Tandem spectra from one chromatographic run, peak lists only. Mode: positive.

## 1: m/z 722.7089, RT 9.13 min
m/e        Int.
---------------------
59.0629    11
133.0871   1
243.2083   1
264.2687   2
369.3501   25
425.3606   2
449.3594   2
522.5183   2
575.4896   4
581.5364   3
607.5645   1
635.6432   2
646.6483   4
671.5579   3
704.7038   3
705.4837   7
705.5294   2
722.7068   100

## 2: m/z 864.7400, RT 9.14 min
m/e        Int.
---------------------
547.4703   5
549.4833   8
565.4254   4
573.4838   13
575.4999   8
577.5073   5
601.5061   8
605.4519   11
763.5842   5
782.5738   6
804.5181   5
804.5591   4
806.5490   8
829.7070   100
846.6847   5
846.7222   6
847.7065   4
864.7295   20

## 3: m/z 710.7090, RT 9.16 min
m/e        Int.
---------------------
59.0622    14
88.1139    7
264.2707   18
265.2698   8
265.2806   5
411.3473   37
430.3682   11
439.3800   14
467.4050   8
493.4247   27
521.4569   26
646.6359   14
647.6472   28
647.6749   16
665.6571   25
669.2303   7
692.6263   23
710.7115   100

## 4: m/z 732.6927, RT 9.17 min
m/e        Int.
---------------------
88.1146    22
184.0731   20
185.0797   4
264.2662   1
337.2766   6
369.3376   2
369.3525   1
370.3496   3
370.3573   11
371.3566   11
435.3812   2
616.7642   3
646.6203   1
646.6428   14
697.5859   10
697.6254   3
715.6052   8
732.6955   100

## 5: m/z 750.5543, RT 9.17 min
m/e        Int.
---------------------
88.1146    11
163.0727   1
163.0817   3
360.2001   1
369.3471   4
750.5543   100

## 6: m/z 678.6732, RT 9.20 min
m/e        Int.
---------------------
133.0948   3
135.1140   2
264.2668   12
278.2867   35
282.2766   14
296.2845   3
310.3181   8
369.3453   4
381.3078   5
577.4055   9
580.5382   16
620.4990   14
620.5486   7
660.6564   100
660.7126   7
661.4311   7
678.6682   65

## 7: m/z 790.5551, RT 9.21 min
m/e        Int.
---------------------
124.9968   2
184.0721   37
185.0763   1
605.5560   2
650.4194   2
702.4600   8
756.5506   29
772.5493   56
790.5525   100

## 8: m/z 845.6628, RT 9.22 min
m/e        Int.
---------------------
184.0722   19
201.0289   3
407.1969   7
415.3625   3
549.3948   3
687.5380   3
758.5206   2
758.5632   100
787.5806   2
787.5995   10
787.6393   3
827.6682   8
827.7087   7
828.6719   3

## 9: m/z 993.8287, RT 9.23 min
m/e        Int.
---------------------
112.1524   1
125.0017   1
184.0730   18
429.3866   2
700.6353   3
713.5959   1
838.6863   4
906.6946   2
906.7316   10
933.4648   3
933.7214   2
933.7451   5
958.7903   3
993.8254   100

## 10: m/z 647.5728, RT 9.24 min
m/e        Int.
---------------------
81.0716    1
243.2140   8
257.1343   4
279.2377   3
369.3496   24
647.5636   100

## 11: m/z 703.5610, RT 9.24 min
m/e        Int.
---------------------
184.0724   4
247.1290   4
317.2071   3
335.2159   6
430.0885   2
563.4350   3
573.4576   1
585.4599   4
587.4785   2
599.4456   3
614.4721   5
615.4686   19
632.4756   5
685.5441   10
685.5732   4
686.5378   2
686.5587   3
703.5576   100

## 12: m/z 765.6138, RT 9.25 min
m/e        Int.
---------------------
59.0614    4
88.1146    12
100.1112   4
102.1278   21
103.1292   14
167.0713   14
370.3648   7
579.5198   9
580.5055   17
580.5400   100
694.1534   19
706.5083   10

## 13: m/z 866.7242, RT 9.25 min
m/e        Int.
---------------------
102.1236   12
102.1335   12
521.4594   55
554.6060   14
593.5144   15
746.4579   65
779.6463   100
806.5828   85
806.6013   51
808.5645   85
813.7357   51
832.5559   17
849.6587   87

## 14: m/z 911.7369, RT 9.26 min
m/e        Int.
---------------------
599.4845   10
637.4920   21
658.4956   7
741.5988   26
742.5969   15
793.6211   15
810.5884   15
823.6375   100
832.5233   12
893.7207   66
894.7072   30

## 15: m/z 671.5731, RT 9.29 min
m/e        Int.
---------------------
135.1181   2
147.1144   2
161.1315   3
189.1656   2
203.1821   3
217.1994   2
219.2065   3
247.2493   2
257.2237   2
259.2422   4
280.0960   3
285.2372   7
303.2465   9
367.3400   2
369.3512   73
635.5649   2
636.5978   24
671.5825   100

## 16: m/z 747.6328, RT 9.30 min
m/e        Int.
---------------------
59.0626    8
69.0449    1
102.1304   3
184.0714   5
541.3967   1
619.4913   1
670.5571   2
687.5524   8
687.5854   3
688.5821   3
747.6252   100

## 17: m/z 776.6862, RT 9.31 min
m/e        Int.
---------------------
88.1123    73
184.0740   56
185.0773   10
385.2773   16
386.2528   9
445.1115   21
460.3827   13
463.2160   9
478.3938   15
716.4445   85
716.4830   31
716.5100   9
716.5931   9
738.4373   13
742.5543   13
758.5214   33
758.5553   100
758.6041   55

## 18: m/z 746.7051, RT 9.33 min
m/e        Int.
---------------------
102.1286   64
184.0730   86
215.1403   8
337.2740   16
391.2949   10
403.3392   3
431.3484   8
569.1706   6
590.9562   3
605.5457   6
649.4265   7
667.2770   10
669.5803   19
687.5696   29
688.5552   58
711.6368   21
729.5565   10
746.7006   100

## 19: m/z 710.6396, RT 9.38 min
m/e        Int.
---------------------
311.2937   6
325.3131   8
369.3474   10
369.3644   6
395.3620   6
413.3020   2
413.3698   6
437.3504   10
440.4054   3
551.4943   3
620.5172   7
621.5173   27
621.5545   2
669.2341   5
675.5913   3
675.6573   4
692.6201   3
710.6453   100

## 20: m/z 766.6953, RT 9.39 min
m/e        Int.
---------------------
88.1134    100
102.1287   91
103.1330   12
184.0693   75
577.5023   22
581.5275   45
581.5482   37
619.4966   92
625.5106   15
661.6818   24
690.5700   48
707.4923   33
749.4636   25
749.5096   51
749.5428   17

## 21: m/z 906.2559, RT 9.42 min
m/e        Int.
---------------------
207.0316   1
221.0848   4
225.0423   1
281.0517   4
295.1004   1
299.0620   1
324.9816   1
341.0162   5
355.0680   12
359.0262   1
400.9772   1
415.0336   1
429.0867   18
489.0642   1
503.1025   2
577.1242   1
889.2360   2
906.2501   100

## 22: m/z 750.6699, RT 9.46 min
m/e        Int.
---------------------
88.1135    24
360.1829   1
451.3776   1
750.6689   100

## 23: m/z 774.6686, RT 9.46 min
m/e        Int.
---------------------
88.1115    8
111.0894   2
184.0752   33
210.2368   2
264.2700   3
492.4860   6
501.3871   4
517.4073   7
686.4508   4
740.5517   3
756.5464   100
756.6305   3
774.6633   73

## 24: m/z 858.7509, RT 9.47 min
m/e        Int.
---------------------
184.0730   4
545.4568   2
547.4698   100
549.4831   6
561.4575   2
571.4576   2
573.4846   8
575.4038   3
575.4972   7
599.5039   4
613.4788   2
675.6575   3
775.5419   6
793.5422   3
798.4541   4
823.5902   2
823.6808   2
841.6971   40

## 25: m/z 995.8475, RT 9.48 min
m/e        Int.
---------------------
88.1136    1
184.0720   19
219.1697   1
445.3639   2
446.3663   1
446.3839   1
533.4904   1
713.5861   3
840.6851   3
840.7151   1
900.7297   2
935.6324   3
978.8107   2
987.0651   1
992.5933   1
995.8403   100

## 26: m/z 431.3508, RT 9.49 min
m/e        Int.
---------------------
88.1130    2
151.0787   8
161.0953   5
167.0679   25
189.0900   4
193.0875   8
403.3361   3
413.3390   6
431.3470   100

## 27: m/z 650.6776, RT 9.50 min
m/e        Int.
---------------------
88.1133    2
264.2838   1
268.2980   6
282.2812   1
282.3133   19
296.3232   3
296.3523   1
300.3111   1
368.3936   6
369.3488   3
382.3982   4
563.3826   3
563.4052   5
570.4645   8
632.6442   11
632.6662   18
633.5270   2
650.6754   100

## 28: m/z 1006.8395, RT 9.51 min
m/e        Int.
---------------------
88.1122    11
219.1728   1
369.3424   1
431.3401   1
690.5904   1
841.7173   3
877.5394   2
943.5557   1
946.5819   4
1006.8335  100

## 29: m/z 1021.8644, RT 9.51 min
m/e        Int.
---------------------
102.1305   3
184.0723   15
184.0889   3
741.6344   2
895.5161   2
943.5145   1
961.5779   1
961.6523   4
961.7529   4
1021.8581  100

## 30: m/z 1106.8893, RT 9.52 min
m/e        Int.
---------------------
135.1174   1
257.2395   1
369.3498   32
395.3596   2
403.2386   1
403.2502   1
421.2551   4
663.5504   1
677.4960   2
685.4971   2
703.5076   34
705.5361   1
715.5674   1
716.5583   2
1071.8375  4
1071.8708  3
1089.8538  2
1106.8881  100

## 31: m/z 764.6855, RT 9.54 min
m/e        Int.
---------------------
102.1291   16
184.0743   2
340.2926   2
465.3921   15
467.4076   9
491.4300   2
493.4193   21
507.4287   2
519.4312   10
521.4537   11
547.4671   20
549.4781   3
575.4966   10
579.5326   26
603.5405   2
747.6473   2
762.1613   2
764.6741   100

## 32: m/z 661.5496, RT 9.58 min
m/e        Int.
---------------------
293.2100   13
661.5435   100

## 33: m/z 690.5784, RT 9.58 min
m/e        Int.
---------------------
95.0855    4
163.1461   2
187.1099   2
189.1240   4
191.1774   3
203.1091   3
205.1212   3
217.1181   2
245.2255   3
291.2337   3
369.3444   10
413.2938   8
453.3324   11
481.3808   12
549.4284   4
575.4857   6
673.5486   21
690.5774   100

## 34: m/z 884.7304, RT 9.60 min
m/e        Int.
---------------------
337.2717   2
339.2881   2
573.4850   46
575.4991   87
575.5594   2
577.5168   2
585.4404   2
587.4585   2
597.4923   2
599.4995   3
601.5123   4
601.5397   2
603.5292   2
611.4537   4
613.4745   3
849.6734   2
867.6980   19
884.7256   100

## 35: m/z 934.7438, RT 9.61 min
m/e        Int.
---------------------
88.1125    2
339.2901   4
621.4893   1
623.4944   30
625.5225   10
635.4503   3
647.4998   2
649.4964   1
693.3730   3
749.4399   1
874.5793   4
874.7118   3
895.7248   5
898.7182   3
899.7391   3
917.7082   2
917.7320   7
934.7407   100

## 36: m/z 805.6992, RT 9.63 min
m/e        Int.
---------------------
59.0636    11
184.0740   4
413.2531   8
413.2706   5
414.2553   3
414.2697   11
415.2022   11
415.2747   13
519.4469   3
601.5166   4
622.5013   3
667.4739   4
718.5885   3
745.5185   6
746.4872   3
787.5774   6
787.7516   4
805.6949   100

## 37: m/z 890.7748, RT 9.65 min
m/e        Int.
---------------------
545.4532   4
569.4499   1
571.4762   1
575.5036   2
577.5168   12
591.4949   63
593.5092   1
603.5297   29
617.5115   18
873.7459   13
890.7709   100

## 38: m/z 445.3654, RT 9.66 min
m/e        Int.
---------------------
95.0887    6
97.1037    10
102.1288   9
109.0997   6
133.0874   5
137.0633   12
139.0758   28
163.1420   8
165.0908   24
202.9552   11
287.2002   10
289.2820   40
307.2958   21
385.2274   12
415.3485   4
417.3658   73
427.3671   27
445.3589   100

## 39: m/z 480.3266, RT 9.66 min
m/e        Int.
---------------------
88.1135    100
89.1161    40
102.1282   7
281.0401   28
290.0246   12
315.9559   4
323.6688   4
480.3316   16

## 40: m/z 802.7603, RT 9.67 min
m/e        Int.
---------------------
184.0725   11
264.2685   19
502.4964   13
505.4167   5
520.5061   7
522.5201   11
529.4276   3
538.5117   3
545.4519   4
547.4678   3
573.4807   5
575.4953   7
601.5189   12
767.6658   4
784.5792   23
784.7471   100
795.6395   3
802.7567   49

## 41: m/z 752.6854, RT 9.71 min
m/e        Int.
---------------------
88.1128    19
453.3909   5
467.4120   2
479.4081   9
481.4212   8
493.4246   5
507.4343   8
509.4515   2
521.4577   6
535.4658   2
549.4719   2
563.4955   3
563.5206   2
577.4964   4
577.5208   3
734.7663   2
735.5010   4
752.6757   100

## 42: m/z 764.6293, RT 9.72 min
m/e        Int.
---------------------
102.1286   14
166.0864   12
184.0739   7
465.3894   44
467.4052   12
491.4062   57
493.4188   19
495.4532   8
519.4310   10
521.4495   16
523.4803   13
547.4628   10
549.4777   35
551.4843   9
575.5073   7
577.5195   87
579.5316   100
605.5449   10

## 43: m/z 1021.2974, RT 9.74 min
m/e        Int.
---------------------
59.0605    9
264.2630   14
845.7198   18
985.7000   23
985.8380   13
1002.8605  96
1021.2943  100

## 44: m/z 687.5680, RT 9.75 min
m/e        Int.
---------------------
319.2189   11
369.3509   1
370.3538   2
687.5594   100

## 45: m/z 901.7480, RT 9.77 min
m/e        Int.
---------------------
59.0623    8
102.1294   45
103.1301   13
161.1338   7
165.0893   20
263.1618   13
413.3559   21
814.5979   48
828.6545   22
841.6652   22
841.6906   100
843.5784   7
855.7058   23
869.7148   38
884.6933   96

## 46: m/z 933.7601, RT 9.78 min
m/e        Int.
---------------------
59.0625    6
611.4681   1
750.5250   1
847.6722   2
847.7075   1
848.6696   21
873.4627   1
873.5670   1
873.6087   1
873.7443   1
889.6089   1
889.6592   3
897.5984   1
916.7288   2
916.7661   2
933.7565   100

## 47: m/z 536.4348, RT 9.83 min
m/e        Int.
---------------------
119.0838   7
133.1072   4
145.1004   4
157.0969   5
159.1144   6
169.1012   5
177.1642   7
183.1158   7
185.1333   6
209.1315   5
211.1490   4
221.1285   5
267.2102   5
281.0499   11
359.2739   5
444.3755   55
503.1095   4
536.4358   100

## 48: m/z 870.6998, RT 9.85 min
m/e        Int.
---------------------
261.2191   5
262.2232   5
570.4520   4
571.4667   29
572.4713   71
573.4767   100
574.4865   69
575.4891   68
596.4733   4
597.4829   21
598.4879   52
599.4899   74
600.5039   15
601.5031   19
602.5178   4
835.7029   10
852.7072   6
853.7114   86

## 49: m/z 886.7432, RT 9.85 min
m/e        Int.
---------------------
277.2140   2
313.2732   2
573.4888   2
575.4977   81
577.5138   50
589.4703   2
599.4982   6
601.5043   2
603.5258   2
613.4774   4
851.7122   3
869.7185   22
886.7400   100

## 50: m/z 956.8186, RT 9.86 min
m/e        Int.
---------------------
88.1145    19
102.1281   10
184.0739   15
291.2310   5
369.3509   9
575.5029   6
601.5283   4
635.4872   4
655.5056   24
798.6684   13
873.6656   9
874.6700   69
874.7013   100
898.7033   49
921.7594   14
924.7698   14
939.7462   33
939.8046   33

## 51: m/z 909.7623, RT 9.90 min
m/e        Int.
---------------------
59.0628    6
261.2155   1
337.2792   1
523.4482   1
595.4422   1
595.4766   3
597.4820   17
599.4997   16
601.5119   1
602.6409   1
610.4545   1
824.6827   3
849.6483   1
859.7141   3
859.7503   1
877.7275   6
892.7102   1
909.7563   100

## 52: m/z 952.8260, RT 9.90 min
m/e        Int.
---------------------
102.1278   23
291.2252   4
597.5034   5
601.4921   4
601.5157   8
621.2910   3
639.3150   3
655.4708   4
831.6960   6
831.7247   3
845.5239   8
863.5475   3
875.5839   7
905.6222   8
919.8224   5
935.7089   37
935.7861   3
952.8187   100

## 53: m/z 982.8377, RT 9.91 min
m/e        Int.
---------------------
88.1122    7
102.1274   5
292.2253   5
317.2649   7
369.3433   12
427.3803   8
429.3673   9
429.3816   8
487.4053   22
657.4971   10
685.5931   4
823.6583   6
824.6724   18
899.7068   9
900.7004   100
902.6047   9
965.7286   100
982.8431   71

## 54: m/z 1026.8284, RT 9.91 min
m/e        Int.
---------------------
88.1125    7
165.0905   3
184.0701   15
321.2492   3
325.2100   3
391.3121   4
429.3711   89
430.3739   11
430.3870   4
445.3632   31
446.3699   10
661.4495   2
899.7037   13
966.6902   3
966.7604   7
1009.6353  4
1023.5917  6
1026.8273  100

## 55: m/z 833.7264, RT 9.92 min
m/e        Int.
---------------------
59.0630    11
121.1055   2
184.0707   1
285.2466   2
419.3990   2
519.4429   22
521.4501   32
545.4490   14
547.4737   20
549.4874   2
573.4916   19
575.5010   8
578.5142   2
588.5132   2
601.5215   19
773.5989   4
816.7133   3
833.7275   100

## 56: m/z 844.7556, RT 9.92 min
m/e        Int.
---------------------
311.2585   2
545.4532   9
547.4702   75
573.4857   100
575.5001   3
599.5004   12
601.5150   9
827.7088   16

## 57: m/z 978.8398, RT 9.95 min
m/e        Int.
---------------------
59.0624    1
60.0856    1
102.1289   15
224.0398   1
429.3683   1
430.3821   1
445.3755   1
597.4884   1
601.5107   1
876.6841   1
891.7220   4
918.6796   1
925.7871   1
934.7039   1
943.8066   2
961.7567   1
961.8586   1
978.8377   100

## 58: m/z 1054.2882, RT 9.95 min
m/e        Int.
---------------------
184.0733   9
185.0766   2
221.0851   3
281.0529   6
295.1016   2
299.0632   1
341.0173   2
355.0708   14
369.1205   1
415.0410   1
429.0801   6
503.1048   5
577.1230   2
771.6567   1
929.8367   1
1037.2562  1
1037.2770  1
1054.2904  100

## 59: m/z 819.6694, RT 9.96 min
m/e        Int.
---------------------
519.4371   30
520.4409   44
521.4531   63
522.4568   100
523.4682   8
524.4724   11
545.4520   22
546.4561   43
547.4667   30
548.4719   52
550.4891   7
573.4843   27
574.4879   59
575.4982   16
576.5024   35
601.5134   19
602.5190   48
802.6946   22

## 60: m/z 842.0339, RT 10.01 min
m/e        Int.
---------------------
184.0666   47
184.0876   38
489.3782   15
522.4546   53
522.4819   32
524.4678   79
544.5353   16
557.3985   16
575.3860   67
576.5004   100
576.5173   83
577.5242   33
617.4586   52
764.5156   77
776.5092   19
826.7209   40

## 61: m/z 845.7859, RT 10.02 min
m/e        Int.
---------------------
545.4529   15
546.4566   26
547.4681   64
548.4713   100
549.4836   24
550.4875   42
571.4682   15
572.4715   31
573.4839   29
574.4868   57
575.4979   6
576.5017   14
599.4987   33
600.5026   77
601.5146   6
602.5176   15
810.6981   11
828.7086   61

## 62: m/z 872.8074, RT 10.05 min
m/e        Int.
---------------------
263.2358   4
571.4698   4
572.4725   15
573.4824   45
574.4885   90
575.4930   100
576.5043   36
577.5085   37
597.4834   7
598.4882   26
599.4957   43
600.5053   54
601.5074   66
602.5204   5
603.5255   7
837.7178   9
854.7256   4
855.7288   76

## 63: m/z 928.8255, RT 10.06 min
m/e        Int.
---------------------
74.0977    2
88.1136    6
102.1278   27
535.4749   2
575.5095   3
577.5188   9
599.4969   3
601.5189   2
603.5358   7
615.5038   1
648.6180   2
655.4842   1
817.5110   2
831.5397   2
849.5274   3
863.5800   1
911.7166   24
928.8239   100

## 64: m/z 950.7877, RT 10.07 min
m/e        Int.
---------------------
88.1133    12
491.3686   1
493.3848   2
509.3793   1
535.4039   1
563.4034   1
599.4949   1
601.5091   2
603.5305   2
829.7037   24
830.7070   5
845.7150   1
879.7259   1
915.8201   2
933.7562   2
933.8019   1
933.8792   1
950.7936   100

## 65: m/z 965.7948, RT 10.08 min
m/e        Int.
---------------------
88.1132    59
102.1279   37
103.1334   8
113.0697   6
429.3714   100
430.3726   7
445.3646   65
503.4184   24
600.5103   6
830.6816   16
830.7161   57
831.7183   13
844.7079   9
844.7467   15
878.6946   19
948.7558   12
948.7803   23
962.6863   8

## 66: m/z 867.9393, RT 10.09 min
m/e        Int.
---------------------
88.1121    52
533.4500   36
535.4662   75
535.4782   60
551.4880   33
552.5010   24
559.4810   49
561.4741   25
570.5464   25
573.4757   33
575.5078   100
578.5181   84
579.5283   63
580.5259   86
601.5268   60
621.5192   52
749.6210   29
850.7780   41

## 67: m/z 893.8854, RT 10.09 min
m/e        Int.
---------------------
88.1147    19
575.3824   37
576.3811   36
592.3684   20
595.4984   17
605.5366   20
606.5570   38
806.5597   82
828.6454   47
828.6776   40
846.6328   23
846.6678   41
846.6862   20
858.7074   100
858.7484   22
876.6901   36
876.7310   52
876.7783   24

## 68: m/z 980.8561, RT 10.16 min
m/e        Int.
---------------------
102.1284   34
291.2323   6
429.3634   1
430.3821   4
445.3648   2
599.4969   2
655.4855   8
846.7476   2
945.7773   1
963.7228   56
980.8574   100

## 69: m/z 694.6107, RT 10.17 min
m/e        Int.
---------------------
417.3324   2
457.3704   4
485.3938   3
579.5314   100
677.5845   6
694.6105   14

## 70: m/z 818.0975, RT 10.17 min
m/e        Int.
---------------------
184.0732   24
185.0691   4
252.2635   13
490.4990   3
518.5280   100
520.5484   34
538.5392   6
579.5127   13
759.5608   11
782.7018   11
800.7549   34
800.7772   74

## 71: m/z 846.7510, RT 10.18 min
m/e        Int.
---------------------
237.2202   4
245.2249   3
263.2355   10
265.2509   3
311.2558   3
313.2722   4
339.2880   3
547.4660   79
549.4813   100
573.4813   86
575.4965   88
577.5105   5
601.5120   80
603.5276   7
811.7101   8
829.7202   40
844.0243   7
846.7441   73

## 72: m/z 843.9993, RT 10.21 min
m/e        Int.
---------------------
184.0707   12
544.5504   48
577.5155   33
578.5182   55
742.5629   37
756.5521   100

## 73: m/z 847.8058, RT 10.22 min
m/e        Int.
---------------------
263.2362   4
547.4692   35
548.4723   58
549.4842   66
550.4872   100
551.4991   3
552.5039   6
573.4847   47
574.4877   86
575.4995   43
576.5026   78
578.5184   5
601.5139   26
602.5184   58
604.5323   4
812.7098   5
830.7257   26
845.0320   4

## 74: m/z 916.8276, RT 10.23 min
m/e        Int.
---------------------
88.1135    37
601.5191   4
603.5290   18
605.5410   12
617.5228   1
899.7689   3
916.8212   100

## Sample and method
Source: Homo sapiens
Study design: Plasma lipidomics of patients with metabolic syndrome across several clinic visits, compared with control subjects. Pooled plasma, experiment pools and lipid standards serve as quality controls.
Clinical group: control
Material: plasma
Title: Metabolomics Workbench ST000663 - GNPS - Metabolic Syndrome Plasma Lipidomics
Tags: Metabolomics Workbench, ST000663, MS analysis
